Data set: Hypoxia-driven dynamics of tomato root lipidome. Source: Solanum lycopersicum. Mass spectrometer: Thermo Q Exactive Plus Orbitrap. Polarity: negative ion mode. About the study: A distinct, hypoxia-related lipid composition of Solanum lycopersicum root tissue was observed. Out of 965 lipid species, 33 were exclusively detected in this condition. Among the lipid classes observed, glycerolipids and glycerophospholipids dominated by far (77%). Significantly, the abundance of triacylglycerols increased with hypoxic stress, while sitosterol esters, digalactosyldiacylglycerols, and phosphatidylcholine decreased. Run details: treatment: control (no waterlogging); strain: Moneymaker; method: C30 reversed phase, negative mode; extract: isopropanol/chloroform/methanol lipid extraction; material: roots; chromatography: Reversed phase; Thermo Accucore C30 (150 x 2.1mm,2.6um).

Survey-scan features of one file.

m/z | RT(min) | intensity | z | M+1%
144.866 | 1.70 | 1.2e5 | - | -
146.938 | 1.70 | 6.9e4 | - | -
233.154 | 1.73 | 3.8e5 | 1 | 19
145.926 | 1.73 | 2.1e5 | - | -
134.894 | 1.75 | 3.0e5 | - | -
160.917 | 1.76 | 2.0e5 | - | -
112.981 | 1.76 | 9.4e4 | - | -
102.930 | 1.78 | 1.3e5 | - | -
116.924 | 1.78 | 6.3e4 | - | -
101.932 | 1.79 | 4.2e5 | - | -
291.160 | 1.79 | 2.1e5 | - | -
115.960 | 1.79 | 1.1e5 | 1 | 13
112.980 | 1.79 | 7.9e4 | - | -
116.931 | 1.79 | 6.6e4 | - | -
146.921 | 1.81 | 4.4e5 | - | -
191.919 | 1.81 | 1.1e5 | - | -
113.023 | 1.81 | 1.0e5 | - | -
112.980 | 1.81 | 7.2e4 | - | -
143.936 | 1.81 | 5.8e4 | - | -
271.228 | 1.81 | 5.7e4 | - | -
101.940 | 1.82 | 3.5e5 | - | -
134.921 | 1.82 | 1.5e5 | - | -
130.928 | 1.83 | 3.0e5 | - | -
117.924 | 1.83 | 1.7e5 | - | -
422.230 | 1.83 | 1.1e5 | - | -
158.990 | 1.83 | 7.0e4 | - | -
132.915 | 1.83 | 6.6e4 | - | -
116.886 | 1.83 | 5.5e4 | - | -
115.879 | 1.86 | 1.1e5 | - | -
144.866 | 1.86 | 1.0e5 | - | -
115.923 | 1.86 | 9.3e4 | - | -
144.927 | 1.86 | 9.2e4 | - | -
100.924 | 1.88 | 4.3e5 | - | -
115.961 | 1.88 | 8.2e4 | - | -
131.914 | 1.91 | 4.5e5 | - | -
112.945 | 1.91 | 8.3e4 | - | -
330.078 | 1.91 | 5.8e4 | - | -
101.932 | 1.92 | 3.8e5 | - | -
129.935 | 1.92 | 5.7e4 | - | -
305.896 | 1.94 | 6.9e4 | - | -
101.940 | 1.96 | 3.6e5 | - | -
144.917 | 1.96 | 1.2e5 | - | -
383.187 | 1.96 | 1.1e5 | 1 | 15
128.927 | 1.96 | 7.2e4 | - | -
102.940 | 1.96 | 6.3e4 | - | -
191.924 | 1.96 | 6.0e4 | - | -
250.145 | 1.97 | 1.6e5 | - | -
187.926 | 1.97 | 1.4e5 | - | -
113.023 | 1.99 | 8.8e4 | - | -
393.105 | 2.01 | 3.1e5 | 1 | 25
200.851 | 2.01 | 1.9e5 | - | -
293.338 | 2.01 | 1.1e5 | - | -
438.102 | 2.01 | 1.1e5 | - | -
438.135 | 2.01 | 8.2e4 | - | -
305.216 | 2.02 | 3.7e5 | 1 | 19
587.366 | 2.02 | 2.7e5 | 1 | 29
101.923 | 2.02 | 1.6e5 | - | -
293.193 | 2.02 | 1.4e5 | - | -
287.904 | 2.02 | 1.4e5 | - | -
441.110 | 2.02 | 1.0e5 | - | -
552.079 | 2.02 | 8.6e4 | 1 | 35
277.875 | 2.02 | 7.2e4 | - | -
526.315 | 2.04 | 2.3e5 | 1 | 32
112.946 | 2.04 | 6.1e4 | - | -
301.904 | 2.05 | 1.1e5 | - | -
293.346 | 2.05 | 1.0e5 | - | -
112.980 | 2.05 | 6.7e4 | - | -
190.927 | 2.07 | 2.1e5 | - | -
241.913 | 2.07 | 1.5e5 | - | -
326.188 | 2.07 | 1.2e5 | - | -
260.899 | 2.07 | 7.2e4 | - | -
812.512 | 2.07 | 6.0e4 | - | -
226.978 | 2.08 | 1.6e5 | - | -
337.206 | 2.08 | 1.3e5 | 1 | 18
144.917 | 2.08 | 1.2e5 | - | -
401.881 | 2.08 | 7.1e4 | - | -
190.920 | 2.09 | 3.3e5 | - | -
100.924 | 2.12 | 4.7e5 | - | -
438.263 | 2.12 | 3.2e5 | - | -
146.930 | 2.13 | 1.2e5 | 1 | 14
115.916 | 2.13 | 9.1e4 | - | -
113.023 | 2.13 | 8.3e4 | - | -
418.876 | 2.13 | 7.6e4 | - | -
116.924 | 2.13 | 6.3e4 | - | -
144.978 | 2.14 | 8.3e4 | - | -
193.931 | 2.14 | 6.8e4 | - | -
163.896 | 2.17 | 1.4e5 | - | -
439.266 | 2.17 | 5.9e4 | - | -
130.928 | 2.19 | 2.5e5 | - | -
571.289 | 2.20 | 2.0e5 | 1 | 31
147.920 | 2.20 | 1.7e5 | - | -
144.979 | 2.21 | 1.0e5 | - | -
115.916 | 2.24 | 8.0e4 | - | -
144.917 | 2.27 | 1.1e5 | - | -
433.236 | 2.28 | 6.5e4 | - | -
258.908 | 2.29 | 5.8e4 | - | -
130.928 | 2.33 | 2.4e5 | - | -
269.212 | 2.33 | 1.6e5 | 1 | 20
100.924 | 2.34 | 4.3e5 | - | -
235.926 | 2.34 | 1.4e5 | - | -
115.879 | 2.34 | 9.8e4 | - | -
144.866 | 2.34 | 9.7e4 | - | -
371.886 | 2.34 | 6.7e4 | - | -
119.931 | 2.34 | 6.4e4 | - | -
115.915 | 2.36 | 1.1e5 | - | -
112.980 | 2.36 | 6.5e4 | - | -
144.916 | 2.37 | 1.1e5 | - | -
374.328 | 2.38 | 2.1e5 | 1 | 22
113.023 | 2.43 | 8.8e4 | - | -
115.960 | 2.44 | 9.3e4 | 1 | 13
115.916 | 2.44 | 8.2e4 | - | -
116.924 | 2.44 | 7.0e4 | - | -
115.915 | 2.45 | 9.4e4 | - | -
151.988 | 2.45 | 6.9e4 | - | -
117.918 | 2.47 | 4.2e5 | - | -
342.855 | 2.47 | 1.5e5 | - | -
148.918 | 2.47 | 1.4e5 | - | -
341.857 | 2.47 | 1.2e5 | - | -
206.972 | 2.47 | 7.3e4 | - | -
146.922 | 2.48 | 2.0e5 | - | -
319.231 | 2.48 | 1.6e5 | 1 | 25
340.203 | 2.48 | 7.6e4 | - | -
144.978 | 2.50 | 8.7e4 | - | -
112.980 | 2.50 | 6.2e4 | - | -
102.930 | 2.51 | 9.4e4 | - | -
100.924 | 2.52 | 4.3e5 | - | -
101.932 | 2.52 | 3.7e5 | - | -
339.200 | 2.52 | 3.5e5 | - | -
130.928 | 2.52 | 2.4e5 | - | -
483.273 | 2.52 | 1.6e5 | 1 | 28
115.879 | 2.52 | 9.1e4 | - | -
666.060 | 2.52 | 5.6e4 | 1 | 53
144.917 | 2.53 | 1.1e5 | - | -
112.945 | 2.53 | 6.5e4 | - | -
337.206 | 2.57 | 1.5e5 | - | -
299.095 | 2.57 | 8.6e4 | - | -
112.980 | 2.57 | 6.9e4 | - | -
115.879 | 2.61 | 8.8e4 | - | -
344.093 | 2.62 | 2.4e5 | - | -
144.917 | 2.62 | 1.1e5 | - | -
585.304 | 2.62 | 1.0e5 | - | -
112.980 | 2.62 | 7.0e4 | - | -
117.924 | 2.68 | 1.3e5 | - | -
144.917 | 2.72 | 1.1e5 | - | -
174.925 | 2.72 | 1.0e5 | - | -
115.915 | 2.72 | 9.9e4 | - | -
144.865 | 2.74 | 9.6e4 | - | -
115.879 | 2.74 | 9.3e4 | - | -
116.924 | 2.74 | 6.0e4 | - | -
129.935 | 2.74 | 5.7e4 | - | -
117.918 | 2.75 | 4.4e5 | - | -
566.346 | 2.75 | 2.2e5 | 1 | 30
112.981 | 2.75 | 7.0e4 | - | -
112.946 | 2.75 | 6.7e4 | - | -
171.931 | 2.75 | 5.6e4 | - | -
115.916 | 2.76 | 8.3e4 | - | -
144.867 | 2.76 | 7.7e4 | - | -
130.928 | 2.77 | 2.5e5 | - | -
115.960 | 2.78 | 9.7e4 | - | -
113.023 | 2.78 | 9.3e4 | - | -
100.924 | 2.81 | 4.6e5 | - | -
156.980 | 2.81 | 2.6e5 | - | -
115.915 | 2.81 | 9.6e4 | - | -
148.938 | 2.81 | 7.9e4 | - | -
146.938 | 2.81 | 6.9e4 | - | -
160.934 | 2.82 | 1.2e5 | - | -
144.979 | 2.84 | 9.7e4 | - | -
112.980 | 2.84 | 6.6e4 | - | -
193.931 | 2.84 | 5.7e4 | - | -
144.916 | 2.85 | 1.2e5 | - | -
381.232 | 2.85 | 9.8e4 | - | -
117.918 | 2.88 | 4.3e5 | - | -
114.933 | 2.88 | 3.8e5 | - | -
130.928 | 2.88 | 2.4e5 | - | -
478.294 | 2.88 | 1.3e5 | - | -
115.959 | 2.88 | 9.2e4 | - | -
102.930 | 2.90 | 9.5e4 | - | -
128.927 | 2.91 | 6.2e4 | - | -
131.914 | 2.95 | 4.0e5 | - | -
444.124 | 2.95 | 7.3e4 | - | -
193.931 | 2.95 | 6.2e4 | - | -
572.384 | 2.97 | 8.6e4 | - | -
497.288 | 2.97 | 8.0e4 | 1 | 28
100.924 | 2.98 | 4.5e5 | - | -
130.928 | 2.98 | 2.4e5 | - | -
115.879 | 2.98 | 9.8e4 | - | -
112.980 | 2.98 | 6.4e4 | - | -
116.924 | 2.98 | 6.3e4 | - | -
100.924 | 3.03 | 3.8e5 | - | -
115.915 | 3.03 | 1.0e5 | - | -
117.918 | 3.04 | 4.0e5 | - | -
130.928 | 3.04 | 2.2e5 | - | -
484.331 | 3.04 | 1.9e5 | - | -
425.258 | 3.04 | 6.4e4 | - | -
144.979 | 3.05 | 1.0e5 | - | -
160.978 | 3.06 | 5.4e4 | - | -
131.914 | 3.07 | 4.4e5 | - | -
487.344 | 3.07 | 1.2e5 | - | -
257.212 | 3.07 | 6.8e4 | - | -
112.946 | 3.07 | 5.7e4 | - | -
100.924 | 3.08 | 4.3e5 | - | -
821.418 | 3.08 | 6.2e4 | 1 | 73
128.927 | 3.08 | 6.1e4 | - | -
101.940 | 3.09 | 3.1e5 | - | -
417.876 | 3.09 | 2.3e5 | 1 | 45
144.916 | 3.09 | 1.1e5 | - | -
100.924 | 3.13 | 4.0e5 | - | -
130.928 | 3.14 | 2.4e5 | - | -
296.231 | 3.14 | 1.6e5 | 1 | 18
201.858 | 3.16 | 1.1e5 | - | -
115.915 | 3.16 | 8.7e4 | - | -
181.888 | 3.17 | 5.8e4 | - | -
100.924 | 3.18 | 4.1e5 | 1 | 9
718.430 | 3.18 | 8.0e4 | - | -
219.281 | 3.18 | 5.5e4 | - | -
117.918 | 3.20 | 4.2e5 | - | -
371.886 | 3.20 | 9.2e4 | - | -
144.980 | 3.20 | 8.6e4 | - | -
556.352 | 3.20 | 6.5e4 | - | -
524.299 | 3.20 | 6.3e4 | 1 | 29
219.186 | 3.20 | 6.2e4 | - | -
244.848 | 3.21 | 9.1e4 | - | -
213.918 | 3.22 | 1.6e5 | 1 | 13
580.362 | 3.22 | 8.0e4 | 1 | 35
128.034 | 3.22 | 7.2e4 | - | -
145.086 | 3.22 | 6.8e4 | - | -
134.893 | 3.24 | 4.6e5 | - | -
112.980 | 3.24 | 6.0e4 | - | -
293.870 | 3.25 | 1.1e5 | - | -
115.915 | 3.25 | 1.0e5 | - | -
221.182 | 3.26 | 1.4e5 | - | -
144.866 | 3.26 | 9.3e4 | - | -
100.924 | 3.33 | 4.0e5 | - | -
115.915 | 3.35 | 9.9e4 | - | -
148.938 | 3.37 | 7.6e4 | - | -
115.961 | 3.37 | 7.4e4 | - | -
117.918 | 3.40 | 3.9e5 | - | -
114.933 | 3.40 | 3.5e5 | - | -
100.924 | 3.42 | 3.7e5 | - | -
130.928 | 3.42 | 2.2e5 | - | -
134.921 | 3.42 | 1.3e5 | - | -
198.864 | 3.42 | 5.6e4 | - | -
115.879 | 3.43 | 8.7e4 | - | -
144.866 | 3.43 | 8.6e4 | - | -
537.328 | 3.43 | 5.8e4 | - | -
144.916 | 3.44 | 1.0e5 | - | -
115.915 | 3.44 | 9.7e4 | - | -
131.914 | 3.48 | 3.5e5 | - | -
130.928 | 3.52 | 1.8e5 | - | -
118.931 | 3.52 | 6.3e4 | - | -
156.980 | 3.52 | 1.9e5 | - | -
115.915 | 3.53 | 7.7e4 | - | -
144.917 | 3.55 | 9.8e4 | - | -
144.980 | 3.58 | 6.7e4 | - | -
115.915 | 3.61 | 8.7e4 | - | -
134.921 | 3.62 | 1.3e5 | - | -
114.933 | 3.63 | 3.1e5 | - | -
144.917 | 3.63 | 8.6e4 | - | -
115.915 | 3.64 | 8.9e4 | - | -
112.980 | 3.64 | 5.7e4 | - | -
131.914 | 3.66 | 4.1e5 | - | -
835.434 | 3.66 | 6.3e4 | - | -
117.918 | 3.67 | 3.9e5 | - | -
101.940 | 3.67 | 2.7e5 | - | -
144.916 | 3.67 | 1.0e5 | - | -
113.023 | 3.67 | 7.9e4 | - | -
115.959 | 3.68 | 8.8e4 | - | -
115.878 | 3.70 | 7.9e4 | - | -
664.420 | 3.70 | 6.2e4 | - | -
146.922 | 3.74 | 1.5e5 | - | -
115.879 | 3.78 | 8.9e4 | - | -
144.866 | 3.78 | 8.5e4 | - | -
112.945 | 3.78 | 6.0e4 | - | -
100.924 | 3.79 | 4.1e5 | - | -
114.933 | 3.79 | 3.3e5 | - | -
130.928 | 3.79 | 2.4e5 | - | -
377.143 | 3.79 | 6.4e4 | - | -
131.914 | 3.80 | 3.7e5 | - | -
422.140 | 3.80 | 2.2e5 | 1 | 25
193.931 | 3.83 | 6.8e4 | - | -
113.023 | 3.84 | 8.6e4 | - | -
112.980 | 3.84 | 5.8e4 | - | -
100.924 | 3.85 | 4.0e5 | - | -
128.927 | 3.85 | 6.0e4 | - | -
117.918 | 3.86 | 4.0e5 | - | -
115.880 | 3.86 | 7.6e4 | - | -
144.867 | 3.86 | 7.0e4 | - | -
194.035 | 3.86 | 6.1e4 | - | -
113.023 | 3.87 | 8.0e4 | - | -
144.979 | 3.87 | 7.9e4 | - | -
117.924 | 3.87 | 1.2e5 | - | -
115.960 | 3.87 | 8.3e4 | - | -
272.231 | 3.88 | 1.6e5 | 1 | 13
115.915 | 3.88 | 8.9e4 | - | -
317.233 | 3.88 | 6.4e4 | 1 | 22
117.918 | 3.91 | 3.8e5 | - | -
134.893 | 3.92 | 4.5e5 | - | -
144.916 | 3.92 | 1.1e5 | - | -
115.915 | 3.92 | 1.0e5 | - | -
112.980 | 3.92 | 5.9e4 | - | -
100.924 | 3.93 | 3.4e5 | - | -
144.978 | 3.94 | 9.0e4 | - | -
115.959 | 3.94 | 8.7e4 | - | -
144.867 | 3.96 | 6.1e4 | - | -
117.918 | 3.98 | 3.6e5 | - | -
130.928 | 4.01 | 1.9e5 | - | -
115.880 | 4.04 | 7.3e4 | - | -
115.915 | 4.05 | 8.8e4 | - | -
373.127 | 4.08 | 5.7e4 | - | -
327.127 | 4.09 | 9.3e4 | - | -
118.931 | 4.09 | 6.8e4 | - | -
112.980 | 4.11 | 5.6e4 | - | -
100.924 | 4.11 | 3.4e5 | - | -
372.125 | 4.11 | 2.3e5 | - | -
114.933 | 4.12 | 3.2e5 | - | -
130.928 | 4.12 | 2.1e5 | - | -
144.916 | 4.13 | 9.7e4 | - | -
115.916 | 4.14 | 6.4e4 | - | -
144.917 | 4.17 | 1.0e5 | - | -
100.924 | 4.20 | 3.4e5 | - | -
115.879 | 4.20 | 6.8e4 | - | -
131.914 | 4.20 | 3.6e5 | - | -
147.920 | 4.21 | 1.5e5 | - | -
144.864 | 4.21 | 6.3e4 | - | -
115.878 | 4.21 | 6.1e4 | - | -
193.931 | 4.21 | 5.3e4 | - | -
117.918 | 4.22 | 3.6e5 | - | -
146.922 | 4.22 | 1.6e5 | - | -
134.921 | 4.22 | 1.3e5 | - | -
115.915 | 4.22 | 8.5e4 | - | -
197.856 | 4.24 | 8.6e4 | - | -
112.980 | 4.25 | 5.4e4 | - | -
100.924 | 4.26 | 3.6e5 | - | -
131.914 | 4.28 | 3.2e5 | - | -
100.924 | 4.31 | 3.5e5 | - | -
113.023 | 4.31 | 7.7e4 | - | -
568.362 | 4.32 | 1.8e5 | 1 | 36
134.894 | 4.33 | 3.2e5 | - | -
144.867 | 4.33 | 7.9e4 | - | -
116.924 | 4.35 | 6.6e4 | - | -
144.916 | 4.36 | 9.3e4 | - | -
144.979 | 4.36 | 6.5e4 | - | -
115.915 | 4.38 | 8.6e4 | - | -
115.960 | 4.38 | 8.1e4 | - | -
131.914 | 4.39 | 3.3e5 | - | -
101.932 | 4.39 | 2.9e5 | - | -
144.979 | 4.39 | 8.2e4 | - | -
694.430 | 4.39 | 5.5e4 | 1 | 40
146.922 | 4.41 | 1.3e5 | - | -
144.917 | 4.41 | 8.8e4 | - | -
115.880 | 4.41 | 7.9e4 | - | -
115.915 | 4.41 | 7.8e4 | - | -
100.924 | 4.42 | 3.2e5 | - | -
131.914 | 4.42 | 3.1e5 | - | -
144.865 | 4.45 | 7.5e4 | - | -
135.894 | 4.45 | 6.2e4 | - | -
115.879 | 4.46 | 7.8e4 | - | -
115.915 | 4.48 | 7.8e4 | - | -
480.309 | 4.50 | 2.2e5 | 1 | 30
100.924 | 4.52 | 4.0e5 | - | -
114.933 | 4.52 | 3.2e5 | - | -
134.920 | 4.52 | 1.1e5 | - | -
119.923 | 4.52 | 8.9e4 | - | -
115.916 | 4.52 | 8.7e4 | - | -
144.979 | 4.52 | 7.8e4 | - | -
131.914 | 4.53 | 3.4e5 | - | -
112.981 | 4.53 | 5.4e4 | - | -
144.864 | 4.55 | 7.0e4 | - | -
115.878 | 4.55 | 7.0e4 | - | -
285.243 | 4.56 | 1.3e5 | - | -
144.978 | 4.56 | 8.4e4 | - | -
115.915 | 4.56 | 8.4e4 | - | -
114.933 | 4.58 | 3.8e5 | - | -
117.924 | 4.58 | 1.3e5 | - | -
128.927 | 4.58 | 7.0e4 | - | -
117.918 | 4.59 | 4.2e5 | - | -
101.940 | 4.59 | 2.6e5 | - | -
144.916 | 4.59 | 1.1e5 | - | -
115.959 | 4.59 | 1.0e5 | - | -
115.915 | 4.59 | 1.0e5 | - | -
144.979 | 4.59 | 9.1e4 | - | -
144.917 | 4.59 | 8.6e4 | - | -
101.932 | 4.60 | 4.4e5 | - | -
100.924 | 4.60 | 4.3e5 | - | -
101.923 | 4.60 | 1.4e5 | - | -
102.930 | 4.60 | 1.1e5 | - | -
113.023 | 4.60 | 9.3e4 | - | -
112.980 | 4.60 | 8.6e4 | - | -
112.981 | 4.67 | 7.6e4 | - | -
193.931 | 4.67 | 5.7e4 | - | -
112.980 | 4.70 | 8.6e4 | - | -
100.924 | 4.72 | 3.5e5 | - | -
144.917 | 4.72 | 8.8e4 | - | -
112.946 | 4.72 | 8.7e4 | - | -
115.879 | 4.72 | 8.7e4 | - | -
144.866 | 4.72 | 7.9e4 | - | -
380.163 | 4.72 | 6.5e4 | - | -
116.924 | 4.74 | 5.4e4 | - | -
112.980 | 4.78 | 8.5e4 | - | -
100.924 | 4.80 | 3.8e5 | - | -
